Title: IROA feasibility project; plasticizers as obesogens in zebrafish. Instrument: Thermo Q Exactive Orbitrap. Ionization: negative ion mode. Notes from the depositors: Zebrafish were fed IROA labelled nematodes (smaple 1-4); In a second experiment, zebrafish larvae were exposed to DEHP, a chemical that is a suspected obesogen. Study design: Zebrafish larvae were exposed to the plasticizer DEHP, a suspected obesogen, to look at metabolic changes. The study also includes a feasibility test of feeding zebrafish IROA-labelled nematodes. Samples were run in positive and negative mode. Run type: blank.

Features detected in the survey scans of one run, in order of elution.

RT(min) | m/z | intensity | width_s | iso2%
17.04 | 136.028 | 1.9e4 | 5 | -
17.04 | 201.042 | 6.0e3 | 2 | -
17.05 | 184.039 | 1.8e4 | 3 | -
17.05 | 170.060 | 3.9e4 | 3 | -
17.05 | 192.032 | 3.7e4 | 2 | -
17.05 | 76.006 | 3.6e4 | 4 | -
17.05 | 195.055 | 3.4e4 | 3 | -
17.05 | 193.039 | 3.3e4 | 2 | -
17.05 | 158.023 | 3.1e4 | 3 | -
17.05 | 182.060 | 3.1e4 | 2 | -
17.05 | 208.063 | 3.0e4 | 3 | -
17.05 | 206.047 | 3.0e4 | 3 | -
17.05 | 181.040 | 2.9e4 | 3 | -
17.05 | 172.052 | 2.8e4 | 3 | -
17.05 | 167.024 | 2.8e4 | 2 | -
17.05 | 152.939 | 2.8e4 | 4 | -
17.05 | 169.015 | 2.7e4 | 2 | -
17.05 | 168.020 | 2.4e4 | 2 | -
17.05 | 221.058 | 2.2e4 | 3 | -
17.05 | 122.012 | 2.2e4 | 2 | -
17.05 | 107.996 | 2.1e4 | 3 | -
17.05 | 133.945 | 2.1e4 | 1 | -
17.05 | 197.071 | 2.0e4 | 2 | -
17.05 | 171.934 | 1.9e4 | 2 | -
17.05 | 109.942 | 1.7e4 | 3 | -
17.05 | 166.028 | 1.7e4 | 2 | -
17.05 | 98.024 | 1.7e4 | 4 | -
17.05 | 209.070 | 1.6e4 | 1 | -
17.05 | 220.063 | 1.6e4 | 1 | -
17.05 | 134.012 | 1.5e4 | 3 | -
17.05 | 212.058 | 1.5e4 | 3 | -
17.05 | 110.025 | 1.2e4 | 2 | -
17.05 | 205.052 | 8.1e3 | 3 | -
17.05 | 109.934 | 8.1e3 | 5 | -
17.05 | 133.036 | 7.8e3 | 2 | -
17.05 | 224.058 | 7.3e3 | 2 | -
17.05 | 172.015 | 7.1e3 | 2 | -
17.05 | 222.078 | 7.0e3 | 4 | -
17.05 | 222.065 | 5.7e3 | 3 | -
17.06 | 160.052 | 4.0e4 | 3 | -
17.06 | 156.021 | 3.6e4 | 3 | -
17.06 | 152.013 | 3.5e4 | 2 | -
17.06 | 168.056 | 3.4e4 | 2 | -
17.06 | 180.044 | 3.3e4 | 2 | -
17.06 | 183.031 | 3.3e4 | 2 | -
17.06 | 164.026 | 3.1e4 | 2 | -
17.06 | 193.052 | 3.1e4 | 2 | -
17.06 | 139.030 | 3.0e4 | 3 | -
17.06 | 108.949 | 2.5e4 | 3 | -
17.06 | 178.028 | 2.4e4 | 1 | -
17.06 | 191.036 | 2.4e4 | 2 | -
17.06 | 179.024 | 2.3e4 | 2 | -
17.06 | 207.055 | 2.1e4 | 2 | -
17.06 | 174.031 | 2.0e4 | 2 | -
17.06 | 100.006 | 2.0e4 | 2 | -
17.06 | 195.068 | 1.8e4 | 2 | -
17.06 | 156.008 | 1.6e4 | 1 | -
17.06 | 160.015 | 1.6e4 | 1 | -
17.06 | 148.945 | 1.5e4 | 2 | -
17.06 | 192.044 | 1.4e4 | 2 | -
17.06 | 139.018 | 1.3e4 | 2 | -
17.06 | 170.072 | 1.2e4 | 1 | -
17.06 | 210.042 | 1.2e4 | 2 | -
17.06 | 180.057 | 1.2e4 | 2 | -
17.06 | 194.060 | 1.2e4 | 1 | -
17.06 | 235.074 | 8.0e3 | 3 | -
17.06 | 178.041 | 7.3e3 | 2 | -
17.06 | 149.035 | 1.9e4 | 3 | -
17.06 | 195.031 | 1.3e4 | 2 | -
17.06 | 133.004 | 1.3e4 | 3 | -
17.06 | 86.003 | 5.1e3 | 3 | -
17.06 | 124.944 | 1.5e4 | 5 | -
17.06 | 151.018 | 1.4e4 | 1 | -
17.06 | 112.015 | 1.2e4 | 5 | -
17.07 | 101.014 | 3.4e4 | 4 | -
17.07 | 80.974 | 2.6e4 | 6 | -
17.07 | 137.014 | 1.8e4 | 3 | -
17.07 | 171.019 | 1.2e4 | 4 | -
17.07 | 207.068 | 9.8e3 | 2 | -
17.07 | 81.009 | 9.2e3 | 4 | -
17.07 | 209.048 | 8.4e3 | 3 | -
17.07 | 83.104 | 6.2e3 | 1 | -
17.07 | 83.001 | 2.0e4 | 5 | -
17.07 | 134.000 | 1.0e4 | 4 | -
17.07 | 162.983 | 7.8e3 | 3 | -
17.08 | 96.028 | 9.0e3 | 1 | -
17.08 | 112.019 | 8.4e3 | 3 | -
17.08 | 74.003 | 2.5e4 | 4 | -
17.08 | 82.971 | 1.1e4 | 5 | -
17.09 | 114.031 | 7.2e3 | 2 | -
17.09 | 80.916 | 7.0e3 | 4 | -
17.09 | 128.047 | 6.1e3 | 4 | -
17.10 | 86.024 | 9.1e3 | 4 | -
17.11 | 115.051 | 7.4e3 | 9 | -
17.11 | 115.944 | 5.5e3 | 2 | -
17.11 | 99.925 | 5.6e3 | 6 | -
17.17 | 126.905 | 7.1e3 | 12 | -
17.18 | 73.016 | 5.4e3 | 6 | -
17.19 | 192.992 | 5.8e3 | 7 | -
17.22 | 83.996 | 8.7e3 | 16 | -
17.23 | 88.006 | 6.9e3 | 2 | -
17.44 | 90.009 | 1.3e4 | 1 | -
17.44 | 89.014 | 9.6e3 | 1 | -
17.44 | 116.025 | 5.8e3 | 1 | -
